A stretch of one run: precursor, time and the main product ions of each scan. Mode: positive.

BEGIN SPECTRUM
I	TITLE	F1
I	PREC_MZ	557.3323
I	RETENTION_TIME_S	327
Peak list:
[102.069 357],
[124.082 300],
[133.088 999],
[134.090 119],
[144.079 276],
[146.096 165],
[155.102 143],
[166.093 167],
[177.115 594],
[188.104 95],
[199.129 76],
[221.142 124],
[349.188 101],
[437.242 91],
[481.265 114],
[525.299 85],
[555.313 171],
[555.645 121]
END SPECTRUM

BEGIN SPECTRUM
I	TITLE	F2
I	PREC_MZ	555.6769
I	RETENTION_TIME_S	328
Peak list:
[102.069 279],
[124.082 309],
[133.088 999],
[144.080 272],
[146.097 157],
[155.100 146],
[166.092 198],
[175.100 63],
[177.115 582],
[178.117 98],
[188.104 66],
[221.141 139],
[349.185 64],
[375.204 65],
[393.215 68],
[437.241 73],
[481.268 61],
[525.290 82]
END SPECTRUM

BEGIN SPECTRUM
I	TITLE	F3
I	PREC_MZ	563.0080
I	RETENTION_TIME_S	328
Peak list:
[102.069 297],
[117.092 66],
[124.083 214],
[131.070 86],
[133.088 999],
[134.092 108],
[144.078 288],
[146.095 144],
[152.063 80],
[155.102 183],
[166.094 192],
[168.107 62],
[174.075 135],
[175.099 55],
[177.114 700],
[188.104 107],
[210.119 59],
[221.141 177]
END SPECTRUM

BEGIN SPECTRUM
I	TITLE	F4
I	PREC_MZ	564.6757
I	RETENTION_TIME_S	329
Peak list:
[102.069 402],
[124.082 287],
[131.071 42],
[133.087 999],
[134.091 57],
[139.052 42],
[144.078 166],
[146.096 183],
[152.060 49],
[155.100 160],
[166.091 119],
[168.108 52],
[175.100 60],
[177.113 539],
[178.118 56],
[188.104 42],
[210.119 41],
[221.141 111]
END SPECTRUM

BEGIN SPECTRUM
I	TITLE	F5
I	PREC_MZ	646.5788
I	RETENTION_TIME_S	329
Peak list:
[102.055 218],
[110.072 623],
[120.082 640],
[129.105 253],
[136.078 999],
[147.114 193],
[173.093 260],
[181.103 324],
[248.161 319],
[258.114 200],
[266.128 191],
[337.165 182],
[337.198 243],
[349.210 228],
[365.194 372],
[395.171 186],
[446.265 577],
[622.298 395]
END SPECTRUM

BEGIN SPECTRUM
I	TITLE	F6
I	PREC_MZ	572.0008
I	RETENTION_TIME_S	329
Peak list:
[102.068 277],
[124.082 198],
[133.087 999],
[144.079 357],
[146.095 162],
[155.100 120],
[159.103 65],
[166.091 203],
[168.109 94],
[177.114 572],
[178.119 74],
[188.105 138],
[221.139 181],
[349.186 75],
[393.210 73],
[481.267 68],
[569.978 172],
[570.316 194]
END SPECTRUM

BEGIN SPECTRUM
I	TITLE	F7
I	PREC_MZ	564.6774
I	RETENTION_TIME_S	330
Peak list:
[102.068 467],
[113.060 57],
[115.078 39],
[117.093 66],
[124.081 343],
[131.070 78],
[133.087 999],
[134.090 51],
[144.078 89],
[146.095 132],
[155.101 97],
[159.104 39],
[166.091 95],
[168.105 71],
[175.097 46],
[177.114 511],
[178.117 55],
[221.140 54]
END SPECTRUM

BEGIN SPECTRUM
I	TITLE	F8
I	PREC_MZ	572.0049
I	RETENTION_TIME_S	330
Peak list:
[102.068 400],
[124.082 280],
[133.087 999],
[134.092 103],
[144.078 512],
[146.094 267],
[155.101 253],
[166.091 199],
[177.115 549],
[188.102 87],
[221.139 147],
[232.129 90],
[393.210 124],
[437.236 89],
[525.288 85],
[569.319 78],
[569.981 112],
[570.313 204]
END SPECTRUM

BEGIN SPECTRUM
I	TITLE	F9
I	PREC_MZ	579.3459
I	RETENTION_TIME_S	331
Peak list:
[102.068 388],
[117.093 49],
[124.081 326],
[131.070 46],
[133.087 999],
[134.090 73],
[137.065 36],
[144.078 188],
[146.095 204],
[155.100 152],
[166.091 151],
[168.109 34],
[174.072 46],
[175.097 87],
[177.114 532],
[178.117 54],
[188.105 83],
[221.139 48]
END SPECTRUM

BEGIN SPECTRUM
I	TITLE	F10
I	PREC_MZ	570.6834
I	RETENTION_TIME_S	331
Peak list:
[102.069 298],
[117.092 83],
[124.081 306],
[131.072 95],
[133.088 999],
[134.087 86],
[144.079 251],
[146.096 144],
[157.090 104],
[166.092 191],
[168.109 108],
[177.115 524],
[188.104 195],
[210.118 85],
[221.138 168],
[283.183 78],
[393.214 89],
[525.285 88]
END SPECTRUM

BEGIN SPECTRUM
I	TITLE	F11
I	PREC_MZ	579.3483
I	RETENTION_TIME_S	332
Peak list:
[102.067 477],
[111.073 60],
[113.059 61],
[124.081 362],
[133.086 999],
[134.088 97],
[137.065 67],
[144.078 130],
[146.094 262],
[155.099 159],
[159.101 67],
[166.092 91],
[168.109 76],
[175.092 52],
[177.112 710],
[178.114 79],
[199.124 72],
[221.139 99]
END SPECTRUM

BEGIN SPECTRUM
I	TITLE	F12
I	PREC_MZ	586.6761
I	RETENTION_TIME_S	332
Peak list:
[102.067 440],
[117.093 111],
[124.081 203],
[133.086 999],
[144.078 203],
[146.095 191],
[155.098 198],
[166.090 221],
[175.097 72],
[177.111 635],
[188.106 96],
[221.139 222],
[287.144 89],
[309.193 75],
[349.183 72],
[375.201 84],
[584.649 78],
[584.989 101]
END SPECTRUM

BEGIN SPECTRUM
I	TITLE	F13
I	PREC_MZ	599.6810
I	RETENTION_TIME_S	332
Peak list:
[102.067 321],
[124.081 242],
[131.070 78],
[133.086 999],
[144.077 431],
[146.094 209],
[155.099 88],
[161.049 92],
[166.091 351],
[168.106 86],
[175.094 79],
[177.112 719],
[178.117 79],
[188.102 155],
[210.115 87],
[221.138 217],
[393.210 111],
[569.319 93]
END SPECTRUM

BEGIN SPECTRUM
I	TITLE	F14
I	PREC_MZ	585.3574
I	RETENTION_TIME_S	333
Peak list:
[102.067 550],
[124.081 237],
[131.071 117],
[133.086 999],
[134.090 74],
[144.077 263],
[146.093 297],
[155.100 128],
[166.090 161],
[168.108 79],
[177.112 587],
[188.102 82],
[210.116 69],
[221.138 221],
[349.182 104],
[375.201 66],
[393.207 99],
[437.233 86]
END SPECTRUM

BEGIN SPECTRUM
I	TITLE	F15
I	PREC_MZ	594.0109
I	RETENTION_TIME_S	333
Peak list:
[102.068 384],
[111.073 60],
[115.076 43],
[124.081 320],
[131.068 61],
[133.086 999],
[134.090 41],
[137.062 39],
[144.077 120],
[146.094 222],
[155.099 164],
[166.091 88],
[168.108 67],
[174.074 50],
[175.097 46],
[177.112 552],
[178.113 83],
[221.139 89]
END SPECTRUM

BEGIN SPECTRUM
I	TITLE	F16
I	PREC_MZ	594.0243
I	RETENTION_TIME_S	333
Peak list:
[102.068 368],
[111.073 66],
[117.090 48],
[124.080 405],
[133.086 999],
[134.091 85],
[137.061 43],
[144.077 86],
[146.094 161],
[155.098 189],
[166.091 83],
[168.105 61],
[175.098 72],
[177.111 386],
[178.117 47],
[188.103 86],
[221.140 69],
[265.163 50]
END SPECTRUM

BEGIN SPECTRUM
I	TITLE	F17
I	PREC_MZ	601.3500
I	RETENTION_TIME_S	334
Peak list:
[102.067 196],
[124.082 131],
[133.086 999],
[144.077 340],
[146.093 167],
[166.091 168],
[168.108 92],
[177.112 518],
[188.102 123],
[190.123 94],
[221.138 95],
[232.131 68],
[393.206 117],
[479.242 95],
[481.260 72],
[525.288 85],
[599.326 140],
[599.663 117]
END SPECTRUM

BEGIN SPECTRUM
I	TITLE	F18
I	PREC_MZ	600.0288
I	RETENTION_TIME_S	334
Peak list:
[102.068 300],
[124.082 491],
[133.086 999],
[134.090 100],
[144.077 532],
[146.092 174],
[155.099 186],
[159.090 118],
[166.090 379],
[167.094 101],
[177.112 757],
[178.117 92],
[188.103 136],
[210.118 87],
[221.140 156],
[232.128 87],
[349.184 103],
[393.209 133]
END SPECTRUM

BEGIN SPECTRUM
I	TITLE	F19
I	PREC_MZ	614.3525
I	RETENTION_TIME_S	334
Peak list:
[102.068 403],
[124.080 239],
[131.069 114],
[133.086 999],
[134.091 133],
[144.077 620],
[146.095 248],
[155.099 132],
[166.090 513],
[177.112 799],
[188.100 299],
[199.093 108],
[199.126 106],
[210.116 203],
[221.137 208],
[232.132 163],
[393.212 142],
[481.255 121]
END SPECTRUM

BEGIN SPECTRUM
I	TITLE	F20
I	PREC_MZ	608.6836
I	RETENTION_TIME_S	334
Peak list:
[102.067 497],
[111.072 61],
[117.091 64],
[124.080 236],
[131.069 97],
[133.086 999],
[134.089 67],
[144.078 217],
[146.094 199],
[155.097 283],
[166.089 141],
[168.108 110],
[175.096 106],
[177.112 630],
[188.103 81],
[210.118 63],
[221.139 150],
[243.118 60]
END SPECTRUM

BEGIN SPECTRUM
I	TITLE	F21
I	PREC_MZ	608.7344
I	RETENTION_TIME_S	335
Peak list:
[102.074 547],
[111.078 80],
[117.096 66],
[120.087 48],
[124.088 301],
[131.074 60],
[133.094 999],
[134.097 89],
[144.086 131],
[146.103 214],
[155.108 168],
[159.108 51],
[166.100 114],
[174.085 51],
[177.122 445],
[178.126 51],
[221.150 110],
[349.204 61]
END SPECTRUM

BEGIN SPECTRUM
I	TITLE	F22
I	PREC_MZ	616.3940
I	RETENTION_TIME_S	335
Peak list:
[102.073 327],
[113.065 106],
[124.089 223],
[131.074 121],
[133.093 999],
[134.098 164],
[144.085 340],
[146.102 349],
[155.107 108],
[166.099 360],
[177.123 626],
[188.115 184],
[221.149 149],
[232.137 88],
[437.259 87],
[525.315 90],
[614.035 85],
[614.702 85]
END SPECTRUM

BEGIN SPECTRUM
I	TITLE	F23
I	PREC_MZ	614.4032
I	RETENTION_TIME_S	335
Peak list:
[102.074 422],
[122.070 108],
[124.087 201],
[133.094 999],
[134.096 173],
[144.085 534],
[146.103 211],
[155.107 223],
[166.100 288],
[168.118 198],
[177.123 678],
[178.128 128],
[188.112 321],
[210.133 120],
[221.150 273],
[391.231 120],
[437.262 134],
[569.350 111]
END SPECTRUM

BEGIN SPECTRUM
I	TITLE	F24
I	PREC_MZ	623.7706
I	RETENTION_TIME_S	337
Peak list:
[102.077 35],
[133.099 70],
[177.131 41],
[394.009 51],
[456.032 34],
[476.040 34],
[478.036 70],
[540.059 152],
[558.070 52],
[622.091 999]
END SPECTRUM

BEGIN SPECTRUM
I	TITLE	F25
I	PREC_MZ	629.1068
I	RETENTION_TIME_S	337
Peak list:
[102.078 385],
[120.092 150],
[124.092 297],
[129.117 109],
[133.099 999],
[134.104 107],
[136.087 129],
[144.091 371],
[146.108 190],
[166.107 330],
[168.124 114],
[175.113 106],
[177.130 666],
[178.140 119],
[188.122 137],
[221.159 145],
[232.150 157],
[305.186 107]
END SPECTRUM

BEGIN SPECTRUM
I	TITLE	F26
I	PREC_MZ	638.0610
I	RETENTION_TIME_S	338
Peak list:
[102.070 260],
[111.076 147],
[124.084 343],
[131.069 92],
[133.089 999],
[134.093 81],
[144.080 141],
[146.097 179],
[152.063 67],
[155.103 212],
[166.096 108],
[168.112 60],
[177.116 590],
[188.108 107],
[199.130 77],
[210.117 75],
[221.141 145],
[287.155 63]
END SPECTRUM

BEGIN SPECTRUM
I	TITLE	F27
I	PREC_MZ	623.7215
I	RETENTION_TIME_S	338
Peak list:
[393.978 36],
[413.985 30],
[455.994 33],
[476.003 32],
[477.997 57],
[540.015 151],
[558.029 49],
[622.042 999]
END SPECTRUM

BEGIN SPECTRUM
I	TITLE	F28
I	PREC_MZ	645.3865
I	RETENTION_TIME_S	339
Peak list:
[102.070 227],
[120.083 142],
[124.083 391],
[133.089 999],
[136.075 117],
[144.079 572],
[146.097 170],
[155.098 121],
[166.093 198],
[177.115 763],
[178.119 147],
[188.107 270],
[190.120 160],
[199.133 128],
[221.141 221],
[232.135 118],
[481.270 116],
[643.363 134]
END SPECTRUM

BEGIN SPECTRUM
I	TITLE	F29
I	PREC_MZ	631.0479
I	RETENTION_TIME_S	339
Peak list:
[102.068 448],
[120.082 165],
[124.083 390],
[133.088 999],
[144.083 226],
[146.094 252],
[155.101 178],
[168.112 202],
[170.067 163],
[171.077 149],
[177.115 649],
[221.145 216],
[227.112 171],
[247.112 149],
[393.217 212],
[435.225 181],
[629.046 244],
[631.040 207]
END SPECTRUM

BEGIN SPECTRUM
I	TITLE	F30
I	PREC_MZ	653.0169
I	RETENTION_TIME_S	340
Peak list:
[102.061 245],
[110.066 155],
[111.065 130],
[113.050 95],
[117.085 145],
[120.070 134],
[124.072 422],
[129.095 153],
[133.078 999],
[144.068 250],
[146.084 188],
[155.088 251],
[159.089 191],
[166.080 222],
[177.101 599],
[221.123 132],
[223.147 93],
[287.129 96]
END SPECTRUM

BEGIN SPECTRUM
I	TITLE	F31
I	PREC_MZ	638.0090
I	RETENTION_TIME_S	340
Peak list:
[102.063 429],
[111.064 102],
[111.081 86],
[124.073 376],
[129.094 269],
[131.062 89],
[133.078 999],
[136.065 189],
[144.070 99],
[146.082 184],
[152.049 77],
[155.088 169],
[156.068 78],
[166.076 117],
[177.100 244],
[186.110 75],
[327.176 78],
[331.147 84]
END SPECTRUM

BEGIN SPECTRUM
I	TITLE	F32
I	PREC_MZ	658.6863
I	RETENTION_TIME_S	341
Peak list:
[102.063 137],
[110.066 260],
[114.050 145],
[124.071 202],
[129.094 281],
[133.078 999],
[136.068 142],
[143.111 150],
[144.067 310],
[159.087 155],
[166.081 415],
[168.095 169],
[177.100 754],
[210.104 185],
[232.112 144],
[240.083 135],
[265.149 142],
[375.166 128]
END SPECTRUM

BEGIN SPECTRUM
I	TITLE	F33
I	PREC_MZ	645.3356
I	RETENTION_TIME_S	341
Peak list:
[102.062 449],
[110.065 231],
[115.070 343],
[120.070 252],
[124.076 455],
[129.095 681],
[133.078 999],
[136.067 324],
[144.067 432],
[166.081 485],
[177.100 737],
[188.093 288],
[199.082 226],
[226.146 318],
[248.144 279],
[283.162 226],
[321.144 241],
[643.303 235]
END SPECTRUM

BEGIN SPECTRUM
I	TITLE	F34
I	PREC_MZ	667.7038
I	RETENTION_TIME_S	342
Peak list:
[102.062 448],
[110.068 137],
[111.066 137],
[120.074 324],
[124.074 267],
[129.096 150],
[133.079 999],
[146.088 128],
[155.090 217],
[166.081 263],
[175.086 149],
[177.104 558],
[199.109 258],
[210.109 130],
[221.128 136],
[251.142 139],
[622.001 640],
[623.002 140]
END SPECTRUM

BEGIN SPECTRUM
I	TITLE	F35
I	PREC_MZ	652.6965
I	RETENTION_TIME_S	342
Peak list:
[102.063 235],
[120.075 225],
[124.076 413],
[129.096 719],
[133.080 999],
[134.084 257],
[144.071 395],
[146.086 361],
[155.091 590],
[173.084 314],
[177.102 450],
[187.136 255],
[213.084 233],
[217.076 237],
[260.096 284],
[304.108 223],
[407.194 249],
[561.348 229]
END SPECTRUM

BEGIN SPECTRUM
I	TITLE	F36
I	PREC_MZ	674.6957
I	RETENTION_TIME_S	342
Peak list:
[89.057 241],
[102.062 795],
[120.075 512],
[129.099 273],
[133.079 999],
[136.072 382],
[144.069 376],
[152.049 380],
[155.090 269],
[166.082 663],
[177.104 582],
[183.145 256],
[188.102 237],
[210.103 342],
[221.131 204],
[242.134 266],
[395.159 202],
[473.180 214]
END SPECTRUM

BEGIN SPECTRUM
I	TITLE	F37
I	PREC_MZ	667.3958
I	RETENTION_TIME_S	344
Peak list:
[110.071 231],
[117.090 155],
[120.079 224],
[121.084 154],
[124.082 262],
[129.099 288],
[133.085 421],
[136.073 227],
[152.053 161],
[159.091 269],
[177.110 280],
[183.107 158],
[225.102 156],
[395.195 166],
[412.216 185],
[494.255 185],
[622.021 999],
[623.026 151]
END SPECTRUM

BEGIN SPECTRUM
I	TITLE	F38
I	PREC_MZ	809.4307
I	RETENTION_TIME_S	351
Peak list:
[110.076 446],
[129.101 999],
[136.075 743],
[143.116 283],
[159.089 436],
[172.068 339],
[185.092 409],
[187.110 373],
[189.082 302],
[199.107 302],
[201.086 290],
[217.085 480],
[245.076 285],
[284.142 424],
[316.153 322],
[383.163 283],
[394.222 290],
[755.443 290]
END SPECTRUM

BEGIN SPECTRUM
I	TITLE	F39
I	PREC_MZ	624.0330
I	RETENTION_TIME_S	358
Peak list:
[393.972 38],
[455.986 32],
[475.993 41],
[477.987 73],
[540.006 143],
[558.015 47],
[622.029 999],
[624.033 33]
END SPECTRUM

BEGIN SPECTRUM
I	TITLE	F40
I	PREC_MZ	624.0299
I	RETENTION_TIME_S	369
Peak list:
[393.971 38],
[475.995 40],
[477.988 60],
[540.006 134],
[558.017 41],
[622.029 999]
END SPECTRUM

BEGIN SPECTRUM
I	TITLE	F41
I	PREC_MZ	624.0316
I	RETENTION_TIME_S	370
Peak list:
[393.972 35],
[455.987 42],
[475.993 46],
[477.990 60],
[540.007 149],
[558.015 58],
[622.030 999]
END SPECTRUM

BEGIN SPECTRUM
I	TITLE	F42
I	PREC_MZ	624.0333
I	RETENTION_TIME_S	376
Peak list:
[393.970 32],
[475.995 44],
[477.988 58],
[540.005 148],
[558.016 48],
[622.029 999]
END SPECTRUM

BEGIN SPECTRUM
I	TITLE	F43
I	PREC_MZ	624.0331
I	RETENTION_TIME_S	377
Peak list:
[393.971 37],
[475.993 42],
[477.989 62],
[540.005 182],
[558.016 51],
[622.029 999]
END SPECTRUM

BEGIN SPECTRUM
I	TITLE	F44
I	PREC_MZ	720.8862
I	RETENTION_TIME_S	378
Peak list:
[110.070 423],
[120.081 758],
[121.086 246],
[129.102 999],
[136.075 741],
[141.104 373],
[159.095 365],
[166.058 258],
[169.098 867],
[183.151 244],
[188.112 255],
[209.101 249],
[213.087 294],
[288.155 271],
[298.141 412],
[360.162 406],
[498.259 270],
[520.267 255]
END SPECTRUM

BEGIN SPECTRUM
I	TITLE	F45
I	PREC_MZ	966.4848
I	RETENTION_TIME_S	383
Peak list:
[104.054 195],
[120.081 665],
[121.084 190],
[129.102 999],
[136.076 216],
[187.107 288],
[197.130 200],
[211.143 167],
[213.160 183],
[215.104 195],
[228.169 201],
[233.167 280],
[243.135 259],
[261.085 173],
[261.159 183],
[329.179 155],
[372.187 180],
[391.196 165]
END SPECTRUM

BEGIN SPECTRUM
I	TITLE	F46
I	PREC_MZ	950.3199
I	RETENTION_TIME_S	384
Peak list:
[110.072 300],
[120.080 999],
[121.087 244],
[129.103 586],
[136.075 251],
[159.091 303],
[186.123 234],
[189.087 215],
[191.119 214],
[201.106 379],
[213.086 288],
[217.084 214],
[229.099 371],
[257.126 262],
[271.109 257],
[272.107 224],
[341.146 291],
[376.166 465]
END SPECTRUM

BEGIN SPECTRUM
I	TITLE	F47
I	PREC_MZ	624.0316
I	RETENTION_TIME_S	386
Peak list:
[393.969 52],
[455.986 38],
[475.994 37],
[477.989 74],
[540.005 169],
[558.017 66],
[622.030 999]
END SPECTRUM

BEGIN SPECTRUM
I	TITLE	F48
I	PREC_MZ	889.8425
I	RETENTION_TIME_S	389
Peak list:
[102.057 170],
[120.083 713],
[129.105 999],
[136.079 457],
[143.122 234],
[171.115 187],
[173.132 170],
[185.095 164],
[201.131 217],
[209.095 187],
[215.108 192],
[215.145 188],
[217.142 200],
[227.114 177],
[233.098 158],
[259.095 157],
[263.142 185],
[301.158 215]
END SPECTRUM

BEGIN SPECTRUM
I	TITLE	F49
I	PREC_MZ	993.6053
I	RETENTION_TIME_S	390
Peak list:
[110.076 212],
[120.084 722],
[129.105 999],
[130.070 205],
[130.105 206],
[136.081 333],
[155.083 180],
[159.096 364],
[187.111 186],
[200.150 198],
[201.127 432],
[226.089 193],
[229.119 270],
[233.167 198],
[242.153 210],
[278.135 210],
[371.202 205],
[784.438 183]
END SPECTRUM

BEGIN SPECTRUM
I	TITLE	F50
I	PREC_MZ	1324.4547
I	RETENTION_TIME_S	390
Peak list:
[110.074 328],
[120.083 888],
[126.058 344],
[129.104 999],
[136.077 415],
[144.069 370],
[159.093 520],
[197.163 278],
[200.144 351],
[226.143 309],
[242.187 283],
[284.131 378],
[429.206 272],
[440.238 299],
[441.237 291],
[559.283 275],
[622.035 389],
[685.142 346]
END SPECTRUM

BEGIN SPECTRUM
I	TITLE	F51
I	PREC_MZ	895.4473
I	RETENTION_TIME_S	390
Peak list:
[101.074 160],
[102.058 176],
[110.072 235],
[120.083 661],
[129.105 999],
[136.077 353],
[143.121 176],
[159.094 282],
[171.115 138],
[183.118 137],
[187.112 314],
[199.108 152],
[201.128 135],
[212.108 154],
[215.108 203],
[228.176 143],
[243.140 162],
[244.098 175]
END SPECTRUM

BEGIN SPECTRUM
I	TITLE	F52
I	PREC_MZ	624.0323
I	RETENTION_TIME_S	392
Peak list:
[393.972 41],
[413.976 32],
[455.989 33],
[475.992 46],
[477.990 68],
[540.006 142],
[558.016 52],
[622.030 999],
[624.033 37]
END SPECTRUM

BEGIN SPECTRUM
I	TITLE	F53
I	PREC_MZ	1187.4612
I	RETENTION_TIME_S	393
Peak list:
[110.074 479],
[120.082 999],
[121.084 206],
[129.104 736],
[136.077 622],
[189.125 396],
[211.146 217],
[226.124 264],
[226.156 318],
[240.100 310],
[284.127 663],
[369.214 279],
[397.217 266],
[649.603 218],
[656.599 299],
[656.853 271],
[685.114 289],
[730.894 259]
END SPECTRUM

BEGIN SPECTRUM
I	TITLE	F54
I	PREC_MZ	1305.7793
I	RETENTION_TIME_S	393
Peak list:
[110.073 315],
[120.083 999],
[129.104 811],
[136.077 690],
[173.131 282],
[189.125 480],
[200.107 401],
[201.124 302],
[203.104 244],
[213.161 239],
[242.151 319],
[284.126 659],
[369.221 241],
[631.824 313],
[656.597 268],
[912.810 259],
[913.153 272],
[974.201 242]
END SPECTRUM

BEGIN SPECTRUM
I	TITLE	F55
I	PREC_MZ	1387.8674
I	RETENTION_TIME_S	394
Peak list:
[110.071 332],
[120.082 999],
[129.103 450],
[136.078 734],
[143.120 248],
[169.099 237],
[189.125 393],
[191.118 285],
[219.115 280],
[240.098 266],
[284.125 876],
[684.864 259],
[685.116 229],
[713.147 224],
[767.427 273],
[785.669 250],
[874.793 228],
[912.805 278]
END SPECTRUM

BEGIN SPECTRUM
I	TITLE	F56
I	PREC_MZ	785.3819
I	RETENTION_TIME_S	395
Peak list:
[102.057 215],
[120.083 999],
[129.104 902],
[157.100 139],
[173.131 185],
[187.074 231],
[187.147 324],
[197.131 132],
[205.102 193],
[215.143 201],
[216.102 248],
[227.107 129],
[243.139 164],
[259.111 173],
[356.149 145],
[469.235 130],
[716.457 262],
[716.956 221]
END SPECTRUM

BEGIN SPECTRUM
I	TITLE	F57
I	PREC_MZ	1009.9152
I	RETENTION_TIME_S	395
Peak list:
[102.056 160],
[120.083 999],
[129.105 447],
[216.101 326],
[242.153 184],
[244.097 160],
[259.113 403],
[277.125 171],
[356.149 152],
[630.926 152],
[716.451 241],
[716.956 242],
[823.521 309],
[824.025 247],
[824.531 197],
[840.398 229],
[889.043 212],
[889.549 211]
END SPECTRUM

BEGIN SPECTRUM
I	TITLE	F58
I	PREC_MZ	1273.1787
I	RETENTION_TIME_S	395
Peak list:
[110.074 623],
[120.084 850],
[129.068 333],
[129.106 961],
[136.077 999],
[185.138 345],
[187.113 482],
[200.098 484],
[201.131 376],
[249.130 369],
[284.127 588],
[328.126 354],
[397.221 361],
[632.097 350],
[684.614 347],
[731.636 543],
[767.668 394],
[874.815 342]
END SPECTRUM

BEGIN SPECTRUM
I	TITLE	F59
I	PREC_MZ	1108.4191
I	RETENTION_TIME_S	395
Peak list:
[110.073 275],
[115.088 192],
[120.082 559],
[129.106 999],
[136.078 601],
[143.081 156],
[159.084 163],
[183.155 256],
[189.127 228],
[200.108 174],
[203.105 153],
[226.119 260],
[284.133 305],
[632.343 261],
[656.359 162],
[656.602 194],
[684.867 200],
[730.883 167]
END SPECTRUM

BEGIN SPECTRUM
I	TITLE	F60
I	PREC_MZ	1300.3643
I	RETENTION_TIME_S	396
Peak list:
[110.072 257],
[120.083 899],
[129.104 999],
[132.104 285],
[136.077 599],
[140.076 226],
[189.127 334],
[226.126 303],
[239.114 254],
[284.127 432],
[324.140 320],
[397.215 279],
[649.847 278],
[656.598 230],
[684.613 427],
[730.661 245],
[912.823 310],
[913.184 328]
END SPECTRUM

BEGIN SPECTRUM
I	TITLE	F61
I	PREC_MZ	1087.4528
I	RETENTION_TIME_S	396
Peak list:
[120.084 999],
[129.105 642],
[173.132 265],
[187.076 259],
[216.104 371],
[259.112 362],
[356.158 283],
[716.461 337],
[716.966 321],
[823.529 410],
[824.028 364],
[824.528 323],
[889.053 313],
[889.557 341],
[996.597 290],
[1047.127 414],
[1047.634 322],
[1048.137 345]
END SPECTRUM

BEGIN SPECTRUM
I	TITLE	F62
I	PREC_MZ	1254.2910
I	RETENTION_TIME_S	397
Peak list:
[110.075 370],
[120.085 857],
[129.106 999],
[132.109 365],
[136.081 617],
[143.121 277],
[189.127 438],
[191.121 358],
[284.129 973],
[285.142 272],
[405.220 251],
[581.304 258],
[656.365 365],
[656.851 299],
[684.884 438],
[731.167 370],
[912.849 265],
[974.212 305]
END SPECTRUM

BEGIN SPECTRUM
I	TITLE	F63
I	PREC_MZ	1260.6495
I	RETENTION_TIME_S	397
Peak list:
[110.075 261],
[120.085 999],
[129.105 703],
[132.104 195],
[136.079 533],
[143.121 176],
[167.090 193],
[185.093 191],
[189.127 203],
[226.126 200],
[284.132 625],
[285.136 222],
[631.839 230],
[649.610 188],
[656.372 217],
[656.593 185],
[678.142 204],
[685.118 218]
END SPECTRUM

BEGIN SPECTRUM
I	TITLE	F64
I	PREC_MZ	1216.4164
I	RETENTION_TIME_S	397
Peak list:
[110.073 408],
[111.079 275],
[120.084 855],
[129.105 999],
[136.080 640],
[143.123 366],
[189.127 351],
[191.124 311],
[201.129 300],
[216.102 271],
[226.123 242],
[266.168 246],
[284.131 510],
[655.340 254],
[656.370 326],
[656.862 310],
[684.624 304],
[730.917 271]
END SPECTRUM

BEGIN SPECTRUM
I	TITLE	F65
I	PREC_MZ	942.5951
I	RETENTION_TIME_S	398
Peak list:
[102.057 231],
[120.083 999],
[129.105 753],
[173.131 190],
[187.075 214],
[215.145 186],
[216.102 357],
[242.153 223],
[259.113 356],
[277.122 176],
[356.152 236],
[630.427 219],
[716.454 352],
[716.956 247],
[772.996 185],
[823.523 393],
[824.029 330],
[840.401 175]
END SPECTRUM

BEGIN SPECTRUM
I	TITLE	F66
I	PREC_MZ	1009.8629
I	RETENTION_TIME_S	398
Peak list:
[102.058 215],
[120.083 999],
[129.105 616],
[187.074 184],
[215.144 210],
[216.103 312],
[242.154 190],
[259.112 419],
[286.143 203],
[716.457 362],
[716.960 188],
[772.997 173],
[823.522 392],
[824.027 294],
[824.526 177],
[840.401 216],
[889.039 197],
[889.545 223]
END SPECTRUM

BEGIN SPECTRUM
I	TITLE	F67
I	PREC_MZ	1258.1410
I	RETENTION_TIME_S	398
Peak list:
[110.073 355],
[120.084 999],
[129.104 833],
[136.078 647],
[143.121 296],
[183.119 222],
[189.128 309],
[191.121 223],
[200.106 210],
[203.107 205],
[266.167 224],
[284.128 796],
[585.318 236],
[649.601 222],
[684.627 234],
[684.872 236],
[685.122 206],
[913.171 200]
END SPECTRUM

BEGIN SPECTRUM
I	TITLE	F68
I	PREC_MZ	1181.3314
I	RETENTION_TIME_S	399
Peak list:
[104.054 249],
[110.073 340],
[120.083 995],
[129.106 812],
[136.079 999],
[201.127 350],
[228.141 393],
[244.100 282],
[284.133 340],
[286.148 246],
[356.155 254],
[630.429 319],
[656.604 266],
[712.341 252],
[823.518 264],
[824.021 384],
[940.081 255],
[1047.109 260]
END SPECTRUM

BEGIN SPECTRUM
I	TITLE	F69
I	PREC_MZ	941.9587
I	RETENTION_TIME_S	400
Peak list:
[120.082 999],
[129.104 718],
[136.076 155],
[173.130 155],
[186.122 228],
[187.073 162],
[216.100 322],
[231.103 150],
[233.064 154],
[242.150 213],
[259.107 225],
[286.142 181],
[716.451 338],
[716.944 189],
[823.515 326],
[824.017 193],
[824.506 157],
[889.531 175]
END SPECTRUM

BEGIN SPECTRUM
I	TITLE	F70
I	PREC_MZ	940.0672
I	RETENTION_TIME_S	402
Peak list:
[102.058 226],
[110.075 229],
[120.084 999],
[129.105 932],
[187.076 229],
[201.129 187],
[215.146 194],
[216.103 354],
[242.156 228],
[259.111 294],
[277.125 203],
[292.136 188],
[630.445 201],
[716.467 358],
[716.956 236],
[823.526 358],
[824.035 218],
[824.519 201]
END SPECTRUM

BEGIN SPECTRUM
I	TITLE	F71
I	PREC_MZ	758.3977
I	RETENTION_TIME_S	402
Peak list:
[110.075 411],
[120.083 420],
[129.105 999],
[130.069 314],
[130.108 132],
[136.079 665],
[159.096 545],
[166.066 147],
[167.089 147],
[171.118 144],
[173.134 161],
[183.154 238],
[185.098 145],
[201.127 219],
[213.093 163],
[226.128 160],
[312.158 138],
[610.099 137]
END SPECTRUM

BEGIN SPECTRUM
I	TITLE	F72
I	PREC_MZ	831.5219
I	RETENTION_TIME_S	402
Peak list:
[102.058 219],
[103.055 158],
[120.083 999],
[129.106 872],
[136.079 189],
[157.102 188],
[173.132 190],
[187.075 207],
[187.148 234],
[201.127 214],
[205.107 225],
[213.093 213],
[215.145 275],
[216.102 224],
[286.145 171],
[716.464 186],
[716.964 232],
[824.036 177]
END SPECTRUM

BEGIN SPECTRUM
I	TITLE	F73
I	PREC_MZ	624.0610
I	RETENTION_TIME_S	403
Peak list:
[393.986 32],
[456.006 32],
[476.012 44],
[478.008 64],
[540.028 152],
[558.037 49],
[622.054 999]
END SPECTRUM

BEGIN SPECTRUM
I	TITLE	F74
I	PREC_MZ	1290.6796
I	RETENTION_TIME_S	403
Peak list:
[120.086 999],
[129.108 937],
[132.107 367],
[136.082 898],
[143.126 345],
[189.132 433],
[203.112 319],
[226.125 520],
[235.120 319],
[240.105 334],
[249.170 319],
[284.137 798],
[656.619 440],
[684.862 332],
[685.642 332],
[713.412 374],
[731.177 410],
[731.702 456]
END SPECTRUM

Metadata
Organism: Homo sapiens
MS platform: maXis
Method: aqueous extract, maXis
Material: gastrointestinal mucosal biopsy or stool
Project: Human dataset
MassIVE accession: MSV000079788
